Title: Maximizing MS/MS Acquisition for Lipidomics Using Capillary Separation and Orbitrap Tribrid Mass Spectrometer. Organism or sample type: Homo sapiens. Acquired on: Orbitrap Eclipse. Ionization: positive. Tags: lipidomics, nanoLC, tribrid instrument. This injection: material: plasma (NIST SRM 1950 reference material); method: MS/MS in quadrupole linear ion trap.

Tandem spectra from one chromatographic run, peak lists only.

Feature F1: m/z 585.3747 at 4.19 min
 ProductMz       Int.
  585.3660      1.000
  284.2601      0.311
  102.0260      0.275
  201.9211      0.225
  302.3070      0.214
  485.2010      0.163
  184.1271      0.136
  385.3810      0.134
  166.2011      0.081
  485.5200      0.064
  449.1540      0.053
   91.0491      0.051
  284.7410      0.050
  386.9631      0.045
  472.0070      0.045
  503.7450      0.042
  569.3930      0.042
  474.2010      0.039

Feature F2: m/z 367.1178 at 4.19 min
 ProductMz       Int.
  101.0301      1.000
  244.9720      0.516
   84.9770      0.199
  243.9670      0.196
   59.0060      0.170
  226.9260      0.123
  225.8150      0.079
  263.2451      0.057
  299.6940      0.053
  217.0021      0.051
  351.3130      0.049
  340.1400      0.046
  113.1310      0.044
  350.2870      0.041
   91.0060      0.040
  119.9060      0.039
  254.0491      0.038
  305.0301      0.038

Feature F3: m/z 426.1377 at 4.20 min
 ProductMz       Int.
  270.9720      1.000
  229.0040      0.842
  101.0370      0.602
   58.9290      0.318
  210.0441      0.313
  221.9430      0.292
  290.0230      0.249
  340.2760      0.239
  326.2261      0.228
  284.3560      0.219
  123.0640      0.203
  170.9611      0.200
   71.0940      0.195
  408.0850      0.187
  378.0040      0.184
  358.2640      0.176
  276.7970      0.163
  220.7790      0.159

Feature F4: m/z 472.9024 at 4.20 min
 ProductMz       Int.
  200.9240      1.000
  268.9070      0.243
  336.9530      0.226
   64.8860      0.147
  132.9801      0.105
  221.0871      0.088
  405.1380      0.075
  226.8220      0.073
  404.8040      0.066
  202.1760      0.062
  327.0690      0.059
  450.2660      0.050
  170.9410      0.048
  427.2010      0.045
  314.9600      0.045
  361.1350      0.044
  253.0191      0.043
  210.7860      0.042

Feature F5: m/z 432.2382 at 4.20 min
 ProductMz       Int.
   98.8990      1.000
   70.9370      0.516
   85.0350      0.366
  208.8800      0.271
  135.0851      0.242
  120.0210      0.239
  149.0090      0.191
   56.9641      0.156
  211.0040      0.150
   75.0630      0.144
  416.2050      0.114
  314.9651      0.113
  209.2251      0.112
  415.0500      0.102
  146.8270      0.099
  245.0470      0.096
  362.8500      0.085
  415.3770      0.082

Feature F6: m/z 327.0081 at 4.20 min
 ProductMz       Int.
  239.0570      1.000
  221.0320      0.585
  225.0170      0.252
   99.0280      0.213
   57.0570      0.099
   73.0201      0.096
  227.0830      0.087
  233.0820      0.066
  143.0520      0.054
  310.1701      0.054
   91.0401      0.052
  311.0620      0.051
  154.0340      0.050
   95.0270      0.049
  159.0680      0.049
  142.0910      0.045
  254.1640      0.041
  124.9490      0.033

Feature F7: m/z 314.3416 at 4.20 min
 ProductMz       Int.
   91.0520      1.000
  225.0610      0.632
   92.0070      0.608
   54.9691      0.490
  148.9890      0.391
  150.0121      0.322
   81.0450      0.307
   99.0640      0.074
   57.0310      0.058
  226.0830      0.043
  153.0340      0.026
  123.0810      0.024

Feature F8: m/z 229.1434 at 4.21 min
 ProductMz       Int.
  100.0660      1.000
  108.0930      0.608
  101.0250      0.496
  109.0520      0.408
   88.9831      0.318
   95.0521      0.310
   69.0050      0.268
  202.2030      0.257
  147.9780      0.233
  137.0791      0.231
   56.8900      0.230
  113.0110      0.207
  195.0041      0.201
  106.9800      0.176
   70.0641      0.172
  110.0111      0.150
  114.0191      0.150
  177.0030      0.149

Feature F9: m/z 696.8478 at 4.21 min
 ProductMz       Int.
  288.8770      1.000
  424.7930      0.380
  492.7760      0.286
  220.8711      0.193
  356.8400      0.182
  159.0430      0.181
   91.0180      0.165
  425.3671      0.125
  413.3220      0.089
  643.0320      0.085
  578.6720      0.077
  434.7570      0.075
  651.1490      0.073
  550.8151      0.072
  301.1430      0.071
  445.2720      0.069
  572.2530      0.065
  215.0251      0.064

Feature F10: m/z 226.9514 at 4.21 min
 ProductMz       Int.
   54.9921      1.000
   83.0240      0.500
   72.9861      0.182
   90.9550      0.172
   84.9380      0.104
  209.1051      0.083
  123.1440      0.059
   56.9081      0.039
   95.0410      0.032
  109.0650      0.030
  121.0470      0.029
   81.0190      0.024
  135.0760      0.022
   96.9881      0.021

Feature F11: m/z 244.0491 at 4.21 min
 ProductMz       Int.
   83.1030      1.000
   54.9701      0.818
   84.9360      0.600
  102.0220      0.258
   73.0151      0.233
  159.9570      0.231
  103.0171      0.199
  226.1100      0.184
  123.0601      0.124
   56.9100      0.089
  215.8520      0.088
  112.0741      0.069
  188.0960      0.067
  216.1560      0.066
  131.9400      0.062
  157.8470      0.061
  129.9880      0.057
  145.0271      0.054

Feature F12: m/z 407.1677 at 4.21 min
 ProductMz       Int.
  102.0280      1.000
  134.8920      0.708
  284.2451      0.484
  292.8781      0.459
  123.0640      0.403
  357.1260      0.266
  211.1850      0.245
  184.9771      0.241
  289.0710      0.240
  335.3300      0.230
  313.2000      0.226
  202.0890      0.203
  121.1010      0.189
  263.0211      0.185
  332.8300      0.166
  202.9560      0.161
  184.0281      0.160
  302.9400      0.151

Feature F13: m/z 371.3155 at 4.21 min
 ProductMz       Int.
   73.0500      1.000
   91.0600      0.981
  128.9570      0.719
  286.9040      0.688
  355.1010      0.576
  284.9530      0.575
  148.9150      0.443
  287.2210      0.422
  111.1320      0.399
  129.8741      0.316
   70.9931      0.260
  303.0741      0.260
   93.0510      0.254
  147.1250      0.254
  357.1460      0.243
  169.0450      0.232
   75.0701      0.228
  301.0630      0.207

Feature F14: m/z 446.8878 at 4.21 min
 ProductMz       Int.
  360.9460      1.000
   91.0030      0.338
   99.0080      0.240
  242.8360      0.230
   73.0331      0.208
  343.0060      0.199
  358.9790      0.199
  175.1690      0.164
  227.0621      0.151
  148.9790      0.138
  166.8841      0.137
  359.9451      0.117
  100.0280      0.100
  326.8870      0.097
  150.8850      0.091
  168.9751      0.077
  223.1980      0.077
  158.8461      0.057

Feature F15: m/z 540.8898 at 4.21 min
 ProductMz       Int.
  201.0940      1.000
  336.7610      0.324
  404.8311      0.244
  337.0960      0.229
  268.8921      0.221
  227.0570      0.136
  354.9380      0.133
  292.9071      0.096
  402.8831      0.089
  445.8670      0.083
  400.8600      0.078
  472.9490      0.076
  507.9890      0.075
  302.8671      0.073
  302.0560      0.072
  288.7511      0.069
  473.4110      0.068
  316.8500      0.058

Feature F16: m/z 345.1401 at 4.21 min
 ProductMz       Int.
  221.8880      1.000
  102.1100      0.824
  204.1640      0.437
  123.1050      0.311
  328.2381      0.310
  162.9611      0.267
  227.0990      0.249
  184.0990      0.194
  232.7470      0.170
  222.2490      0.163
   99.0270      0.152
  273.1160      0.151
  215.2010      0.142
  137.0410      0.142
  299.2720      0.140
  231.1640      0.135
  235.2301      0.118
  149.0760      0.117

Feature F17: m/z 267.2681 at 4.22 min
 ProductMz       Int.
   84.9860      1.000
  244.0410      0.749
  226.0350      0.482
   56.9671      0.449
  249.0911      0.332
   99.0490      0.299
   81.0091      0.233
  109.1110      0.206
  209.1020      0.192
   71.0381      0.168
  123.0311      0.161
   82.9930      0.138
  103.0241      0.124
  149.0630      0.122
  125.0240      0.117
   97.0960      0.110
   54.9251      0.097
   69.0920      0.094

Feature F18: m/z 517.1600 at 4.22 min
 ProductMz       Int.
  225.0340      1.000
  239.0831      0.833
  221.0700      0.825
   91.0100      0.350
  313.0110      0.316
  449.3071      0.304
   72.9000      0.252
  227.0120      0.203
  166.9160      0.146
  177.1600      0.128
  149.0270      0.117
  355.0081      0.112
  395.2020      0.110
  295.0970      0.103
  429.2750      0.103
  380.9651      0.101
  467.0960      0.087
  334.8430      0.085

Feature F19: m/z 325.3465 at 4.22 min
 ProductMz       Int.
   57.0610      1.000
   71.0201      0.555
   86.0380      0.461
   97.0791      0.407
   69.0640      0.319
   83.0040      0.303
  222.9720      0.277
   55.0060      0.270
  121.0770      0.263
  135.1641      0.260
  177.1681      0.231
  111.0650      0.226
  131.0921      0.226
  233.0371      0.216
  289.1940      0.202
   95.1041      0.183
  171.1090      0.171
  306.9880      0.163

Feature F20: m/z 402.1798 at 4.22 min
 ProductMz       Int.
  200.8860      1.000
  227.0591      0.952
  148.9830      0.858
  298.0611      0.801
  227.9841      0.629
  224.1220      0.506
  240.0701      0.481
   71.0291      0.463
  300.2341      0.461
  223.0260      0.439
  226.1580      0.419
  242.1030      0.326
  387.1411      0.325
  241.0211      0.316
   91.0300      0.297
  221.0330      0.282
   57.0671      0.280
  230.1660      0.279

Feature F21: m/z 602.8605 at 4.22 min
 ProductMz       Int.
  263.0370      1.000
  330.8800      0.769
  398.7461      0.488
  486.2940      0.161
  594.3250      0.147
  467.0421      0.143
  489.0230      0.134
  370.9030      0.122
  467.4140      0.114
  161.0100      0.105
  464.5041      0.097
  220.9800      0.093
  486.9220      0.089
  499.2130      0.083
  316.9800      0.079
  420.4970      0.074
  381.1770      0.065
  243.1410      0.064

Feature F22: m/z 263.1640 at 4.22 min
 ProductMz       Int.
  245.1250      1.000
  149.1270      0.928
   94.9560      0.739
  121.0620      0.589
   56.9660      0.579
   68.9831      0.567
  109.0781      0.541
  194.9351      0.510
  119.0630      0.440
   80.9971      0.436
  160.9571      0.414
  133.0691      0.399
  221.2020      0.390
  137.0520      0.354
   91.0980      0.346
  147.0371      0.332
  202.9971      0.318
  107.1080      0.312

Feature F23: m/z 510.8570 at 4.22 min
 ProductMz       Int.
  226.9300      1.000
   90.9170      0.796
  443.2010      0.759
  374.7180      0.715
  159.0160      0.689
  307.1721      0.567
  238.9800      0.449
  306.7890      0.438
  442.6710      0.316
  396.9160      0.261
  171.0981      0.250
  414.9531      0.239
  385.4090      0.223
  371.1220      0.208
  210.2110      0.204
  501.8391      0.201
  181.2020      0.199
  490.8300      0.191

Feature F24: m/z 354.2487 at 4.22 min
 ProductMz       Int.
   86.9540      1.000
  102.9300      0.308
  100.8890      0.214
   56.9900      0.171
   88.0630      0.149
  100.1041      0.111
  117.0821      0.099
  280.0150      0.088
  309.3181      0.085
  227.0170      0.085
  215.2291      0.083
  225.2131      0.083
  184.1400      0.081
   99.0570      0.078
  109.1380      0.077
  224.9060      0.075
  139.9960      0.063
  140.8760      0.062

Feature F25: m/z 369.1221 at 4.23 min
 ProductMz       Int.
  129.0520      1.000
  286.0651      0.978
  111.0151      0.658
   72.9521      0.622
   91.0870      0.571
  356.0570      0.527
  101.0250      0.471
  285.0460      0.424
  130.1430      0.379
  112.0220      0.376
  146.9460      0.375
  301.9571      0.352
   71.1041      0.320
  166.9660      0.271
  102.0051      0.268
  300.1110      0.221
  168.0340      0.219
  169.0170      0.212

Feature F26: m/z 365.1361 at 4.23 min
 ProductMz       Int.
  102.0671      1.000
  143.0860      0.865
  184.2310      0.821
   91.0060      0.806
  197.0391      0.646
   56.9800      0.626
  144.8380      0.620
  306.9270      0.555
  337.2820      0.530
  184.9551      0.508
  123.1500      0.505
  286.8960      0.503
  135.0710      0.493
  307.3210      0.477
   59.0540      0.409
  303.2820      0.384
  243.0910      0.360
  241.8870      0.334

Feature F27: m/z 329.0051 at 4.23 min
 ProductMz       Int.
   91.0770      1.000
   99.0390      0.426
  148.9251      0.359
  240.9281      0.201
  223.0720      0.182
  295.1941      0.093
  259.1111      0.065
   69.0550      0.062
   84.9570      0.061
  239.0670      0.059
  267.2730      0.056
  312.1470      0.050
   57.0050      0.049
  184.9470      0.047
  221.2021      0.047
  225.0700      0.045
  248.9380      0.043
  279.8531      0.041

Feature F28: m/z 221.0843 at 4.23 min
 ProductMz       Int.
  148.9600      1.000
   73.0920      0.146
   91.0580      0.135
   93.0120      0.095
  177.0520      0.084
   75.0350      0.072
  209.0990      0.068
  121.0621      0.054
  123.1260      0.048
  205.0871      0.040
   92.0210      0.031
   57.0270      0.030
   95.0690      0.030
   67.0220      0.020

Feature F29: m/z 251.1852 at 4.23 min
 ProductMz       Int.
   57.0070      1.000
  235.0270      0.639
   99.0350      0.555
  149.9471      0.538
   59.9490      0.496
  234.1700      0.395
  139.9141      0.391
  148.8990      0.348
  196.1970      0.333
  101.0861      0.331
  224.0320      0.282
  200.7930      0.280
  207.9810      0.229
   96.0940      0.211
  124.0411      0.167
   95.1011      0.156
  206.1610      0.148
   93.0660      0.146

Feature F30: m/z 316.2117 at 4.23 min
 ProductMz       Int.
  216.1411      1.000
  175.9790      0.561
   54.9260      0.428
  102.0890      0.413
  227.1330      0.304
   57.0360      0.293
  123.1620      0.256
  225.8150      0.179
  203.0851      0.169
  298.2071      0.151
  158.9420      0.150
  138.9540      0.128
  245.1300      0.126
   91.0530      0.123
   55.9751      0.119
  204.0371      0.115
  150.1080      0.110
  121.0601      0.108

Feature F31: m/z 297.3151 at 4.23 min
 ProductMz       Int.
  227.0320      1.000
   54.9281      0.612
   81.0021      0.361
  225.0790      0.340
   91.0551      0.309
   56.9780      0.258
   73.0810      0.218
   69.0330      0.200
  225.9921      0.166
   97.0220      0.162
  283.1090      0.152
  228.9960      0.124
   85.0260      0.112
  280.8860      0.097
  279.1090      0.086
   83.0590      0.085
   92.9920      0.081
  111.1230      0.076

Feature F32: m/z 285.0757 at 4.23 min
 ProductMz       Int.
  144.0470      1.000
   99.0320      0.986
   88.0741      0.772
  143.1040      0.754
  142.0710      0.751
  243.9430      0.566
  159.8671      0.464
   54.9150      0.404
  269.0950      0.379
   85.0821      0.353
  161.0090      0.301
   89.0910      0.294
  215.8930      0.289
   56.9820      0.219
   71.0180      0.179
   84.0321      0.179
  169.9620      0.178
   95.1211      0.166

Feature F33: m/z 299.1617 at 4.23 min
 ProductMz       Int.
  281.0610      1.000
   56.9550      0.528
   54.9530      0.438
  283.1570      0.375
   83.0410      0.369
  162.9860      0.285
  227.0530      0.271
  253.1031      0.223
  284.9590      0.196
   91.1170      0.184
   81.0711      0.182
   84.9170      0.176
  109.0550      0.155
  111.1201      0.147
  266.8721      0.147
  139.0080      0.144
   44.9481      0.143
   97.1030      0.140

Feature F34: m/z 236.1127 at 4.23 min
 ProductMz       Int.
  219.0450      1.000
  140.9710      0.544
   95.0430      0.362
   56.9691      0.195
  180.0380      0.159
   76.9470      0.113
  105.0091      0.047
   57.8931      0.047
  179.0860      0.047
  106.9741      0.030
  176.0460      0.023
  102.0441      0.023
  159.0240      0.022

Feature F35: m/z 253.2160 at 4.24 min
 ProductMz       Int.
  196.9980      1.000
   98.9420      0.848
  140.9980      0.722
   56.9631      0.670
   97.1050      0.446
  179.0961      0.420
  123.0610      0.367
   95.0421      0.322
   80.9610      0.292
  137.1100      0.252
  195.0300      0.246
   59.0050      0.241
  155.1370      0.238
  111.1060      0.222
   85.0531      0.221
  107.1050      0.210
   68.9650      0.204
  151.0830      0.203

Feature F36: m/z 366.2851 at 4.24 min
 ProductMz       Int.
   56.9280      1.000
  101.0290      0.829
   59.0311      0.606
  115.0461      0.487
  122.9931      0.245
  308.0821      0.218
  162.0131      0.167
   84.9900      0.157
  233.9641      0.148
  197.0110      0.148
  202.0730      0.147
   88.0770      0.143
  319.2500      0.140
  347.9860      0.136
   81.9360      0.126
   98.9870      0.120
  284.0760      0.111
  211.8530      0.109

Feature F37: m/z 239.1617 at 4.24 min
 ProductMz       Int.
  125.0410      1.000
  184.0200      0.862
   86.0350      0.631
  104.1310      0.471
   91.0700      0.426
  221.8210      0.262
  222.1260      0.261
  116.9140      0.260
   89.0980      0.230
   72.9040      0.216
   59.0050      0.205
  124.0871      0.197
  158.0240      0.160
   56.9720      0.159
  181.0131      0.154
   69.0151      0.143
  155.8890      0.143
   98.9010      0.141

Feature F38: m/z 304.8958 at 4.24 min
 ProductMz       Int.
  163.9870      1.000
  102.0830      0.219
  123.1390      0.211
  202.0511      0.180
  143.1040      0.151
   90.9750      0.138
  144.9890      0.107
  111.0960      0.100
  184.2041      0.084
  227.1071      0.081
   84.0240      0.065
  112.1501      0.053
  106.9380      0.052
  193.2020      0.051
  246.1620      0.045
   99.0560      0.044
   69.0190      0.043
   57.0051      0.038

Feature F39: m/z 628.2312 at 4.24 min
 ProductMz       Int.
  240.9840      1.000
  227.1310      0.932
  223.1500      0.899
  239.0390      0.588
  299.1371      0.565
  239.9980      0.557
  296.0531      0.506
  370.1530      0.491
  371.1701      0.463
  225.1251      0.443
  229.0371      0.351
  297.1040      0.313
  227.9810      0.294
  525.4280      0.287
  148.8951      0.279
  166.9290      0.268
  560.2550      0.268
  221.1301      0.264

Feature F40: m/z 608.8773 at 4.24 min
 ProductMz       Int.
  200.9860      1.000
  336.8781      0.599
   91.0690      0.233
  227.0280      0.206
  224.9860      0.196
  239.1290      0.165
  268.7310      0.152
  405.2650      0.146
  404.9171      0.146
  386.8391      0.119
  283.0010      0.118
  336.3661      0.114
  221.2311      0.111
  210.9660      0.110
  427.2190      0.108
  337.3521      0.103
  158.8671      0.102
  523.1140      0.087

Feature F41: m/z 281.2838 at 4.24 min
 ProductMz       Int.
  266.9010      1.000
   91.0171      0.690
  151.0580      0.292
   73.0171      0.271
   56.9370      0.210
   94.9931      0.201
  123.1640      0.171
  121.1380      0.153
  265.0101      0.149
  150.1670      0.147
   83.1021      0.143
  268.9341      0.137
  149.0710      0.135
  111.0830      0.130
  262.9360      0.125
  168.9900      0.124
  224.9630      0.123
  137.0431      0.113

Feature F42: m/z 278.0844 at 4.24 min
 ProductMz       Int.
   60.0090      1.000
   56.9150      0.203
  123.1231      0.185
  222.0341      0.181
  157.0860      0.159
   81.1011      0.148
  202.1590      0.136
  101.0401      0.135
  204.0231      0.123
  232.0911      0.120
  191.0091      0.088
  235.9731      0.087
  169.0170      0.085
  149.1190      0.080
  120.0931      0.080
  157.9721      0.078
  129.1460      0.073
   90.9901      0.071

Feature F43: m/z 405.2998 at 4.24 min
 ProductMz       Int.
   70.9570      1.000
  149.0460      0.993
  228.0930      0.901
  227.0540      0.895
  224.1480      0.678
  224.9920      0.544
  226.0821      0.527
  298.0350      0.509
  241.0610      0.487
   56.9300      0.447
  240.1530      0.407
  299.8450      0.377
  143.1381      0.344
  242.2190      0.333
  296.3270      0.296
  316.2200      0.290
  149.8570      0.287
  301.7421      0.287

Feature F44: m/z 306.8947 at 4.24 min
 ProductMz       Int.
   58.9160      1.000
   90.8941      0.241
  123.0561      0.199
  117.0660      0.115
   56.9590      0.114
  105.0220      0.060
  240.9111      0.045
  127.1221      0.038
  263.1430      0.037
   96.9130      0.034
  102.0660      0.033
  167.0320      0.030
  235.0440      0.029
  176.9670      0.028
  175.0530      0.027
  189.0131      0.025
  115.1270      0.023
   81.0120      0.022

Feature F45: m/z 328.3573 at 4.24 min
 ProductMz       Int.
  239.0201      1.000
  221.1310      0.643
  225.0140      0.294
  123.0821      0.117
   72.9750      0.106
  226.9390      0.091
   70.9480      0.090
   56.9410      0.084
   99.0911      0.067
  143.0251      0.052
  268.1320      0.051
  171.1500      0.050
  202.0610      0.049
  215.0401      0.049
   84.9391      0.045
  111.0310      0.044
  152.9221      0.043
  115.1550      0.043

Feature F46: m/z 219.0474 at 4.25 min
 ProductMz       Int.
   91.0810      1.000
   73.0021      0.931
  204.0311      0.709
   92.0350      0.580
   73.9871      0.571
   87.0150      0.104
   94.9630      0.098
  166.0080      0.059
   96.0010      0.056
  121.1041      0.056
   57.9360      0.051
  101.1401      0.040
  162.0980      0.037
  138.0611      0.036
  148.0761      0.036
  102.1140      0.035
   57.0581      0.035
  173.8910      0.031

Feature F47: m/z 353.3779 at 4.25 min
 ProductMz       Int.
   99.0430      1.000
  100.0540      0.308
   97.0870      0.260
   70.9281      0.212
  110.9681      0.187
   68.9630      0.157
  122.9911      0.149
  202.0510      0.134
  335.1790      0.134
   95.0591      0.126
  177.2181      0.113
   58.9500      0.113
  127.1200      0.112
   57.0290      0.109
  109.0511      0.107
  142.9861      0.100
  101.0230      0.097
   84.9420      0.094

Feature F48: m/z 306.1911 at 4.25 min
 ProductMz       Int.
  121.0561      1.000
   90.9770      0.852
   99.0850      0.425
  212.9620      0.374
   58.9710      0.363
  123.1600      0.260
   83.0321      0.244
  149.0470      0.229
  100.0651      0.217
  177.1550      0.213
  111.1031      0.203
  231.1111      0.186
   56.9350      0.185
  107.1350      0.171
  289.1350      0.152
  163.0020      0.140
  133.0570      0.126
  161.0111      0.124

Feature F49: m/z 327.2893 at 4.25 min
 ProductMz       Int.
   99.0151      1.000
  233.0360      0.231
  153.0080      0.186
  250.9580      0.138
   67.0081      0.087
  309.1100      0.075
  175.1430      0.073
  174.7930      0.068
  111.0401      0.046
  229.2580      0.042
  228.2240      0.042
  164.1061      0.039
  137.0091      0.035
   94.9700      0.035
  227.1031      0.031
   89.0310      0.031
  301.1511      0.027
  196.9790      0.027

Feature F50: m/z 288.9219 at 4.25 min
 ProductMz       Int.
   90.8921      1.000
   99.0161      0.432
  220.9750      0.148
  271.1000      0.088
  147.9801      0.070
  227.0641      0.060
   54.9481      0.053
  224.8961      0.052
  166.1170      0.044
  101.0100      0.041
   71.0781      0.040
  109.1091      0.036
   85.0780      0.036
  215.1880      0.034
   56.8900      0.034
  244.9910      0.033
  253.2250      0.032
  142.9640      0.027

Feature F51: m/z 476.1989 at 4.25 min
 ProductMz       Int.
  240.9491      1.000
  297.9940      0.841
  223.0290      0.838
  372.0310      0.799
  227.2900      0.787
  301.1630      0.716
  225.9501      0.656
  302.0130      0.622
  240.0340      0.607
  297.0441      0.598
  225.0270      0.522
  167.0130      0.505
  372.3721      0.473
  242.1330      0.451
  223.8881      0.438
  239.1080      0.428
  222.1271      0.389
  149.0660      0.387

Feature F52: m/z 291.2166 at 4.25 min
 ProductMz       Int.
   56.9510      1.000
   58.9790      0.387
  121.0200      0.365
  123.0780      0.357
  197.0391      0.236
  273.1121      0.181
  109.0830      0.179
  191.1601      0.175
  203.2251      0.158
  220.0910      0.130
   81.1111      0.128
  104.9551      0.126
  201.0441      0.101
  147.1040      0.100
   85.0520      0.099
  219.1160      0.098
  202.1791      0.096
   71.0640      0.096

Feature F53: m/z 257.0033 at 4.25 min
 ProductMz       Int.
  102.0910      1.000
  123.0891      0.560
  202.1220      0.515
   56.9120      0.473
  108.0430      0.454
   81.0420      0.326
  145.0551      0.298
  135.9921      0.294
  143.0100      0.252
   95.0500      0.209
   84.9581      0.165
  193.1561      0.162
   67.0080      0.161
   68.9740      0.161
   84.0901      0.161
  141.9641      0.156
   99.0340      0.143
   54.9560      0.139

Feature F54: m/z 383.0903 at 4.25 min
 ProductMz       Int.
  242.1410      1.000
  241.8050      0.958
  383.0920      0.765
  126.0230      0.675
  216.0050      0.610
  259.9020      0.566
  203.1060      0.137
   95.1030      0.109
  247.1760      0.106
  257.2770      0.101
  175.8990      0.100
  365.2530      0.092
  179.1830      0.090
   57.0010      0.087
  272.2740      0.087
  233.9190      0.084
  266.9470      0.078
  326.9620      0.078

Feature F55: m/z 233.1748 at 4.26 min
 ProductMz       Int.
   57.0210      1.000
  158.9710      0.602
  215.0630      0.581
  205.0640      0.418
  144.9920      0.371
   55.0011      0.360
   58.9181      0.329
   69.0011      0.277
  173.0500      0.269
  121.0120      0.259
   83.0620      0.244
  191.2391      0.226
  107.1200      0.224
  131.1390      0.223
  134.9571      0.215
  187.1920      0.201
  186.8780      0.193
  105.0680      0.192

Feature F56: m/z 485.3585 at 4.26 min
 ProductMz       Int.
  102.0280      1.000
  185.1460      0.939
  182.1291      0.445
  312.9380      0.403
  363.8100      0.397
  449.9360      0.359
  395.0261      0.338
  303.0081      0.326
  392.8130      0.301
  335.3400      0.266
  398.2720      0.249
  387.1681      0.245
  186.1020      0.245
  240.0770      0.231
  444.2281      0.227
  308.6700      0.208
  470.1460      0.196
  413.1440      0.182

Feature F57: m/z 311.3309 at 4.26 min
 ProductMz       Int.
  239.1040      1.000
  221.0990      0.707
  225.0500      0.397
   90.9780      0.183
   72.9920      0.163
   57.0271      0.091
  226.9070      0.065
   69.0960      0.060
  223.0781      0.038
   71.0390      0.034
  274.9971      0.031
  111.0321      0.030
  228.9711      0.028
  125.1590      0.025
   58.9501      0.025
  209.1050      0.023
   96.9920      0.021

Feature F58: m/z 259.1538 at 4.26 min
 ProductMz       Int.
  215.0661      1.000
  129.1170      0.826
  101.1020      0.747
  185.0211      0.667
  158.9960      0.648
  175.0591      0.644
  111.0020      0.435
   80.9610      0.422
  147.0190      0.343
   94.9810      0.298
   57.0141      0.284
  241.1580      0.268
  161.0110      0.265
  148.9820      0.246
  212.8400      0.212
  198.1280      0.202
  188.8660      0.198
   97.0550      0.197

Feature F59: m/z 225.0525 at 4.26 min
 ProductMz       Int.
   54.8910      1.000
   81.0701      0.354
  105.0480      0.320
   79.0271      0.132
  146.9540      0.058
   69.0171      0.045
   56.9140      0.040
   95.0110      0.037
  109.0710      0.034
  197.0910      0.031
  165.0820      0.030
   99.0930      0.028
   97.0631      0.021

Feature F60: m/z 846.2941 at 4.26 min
 ProductMz       Int.
  239.2130      1.000
  225.0030      0.943
  295.0890      0.351
  221.0741      0.311
  149.0320      0.240
  298.9460      0.186
  273.7880      0.172
  566.0291      0.153
  443.2790      0.146
  280.2760      0.133
  374.9740      0.113
  167.1050      0.109
  811.3400      0.102
  573.6690      0.092
  743.2250      0.088
  238.1480      0.087
  422.2020      0.086
  247.0010      0.084
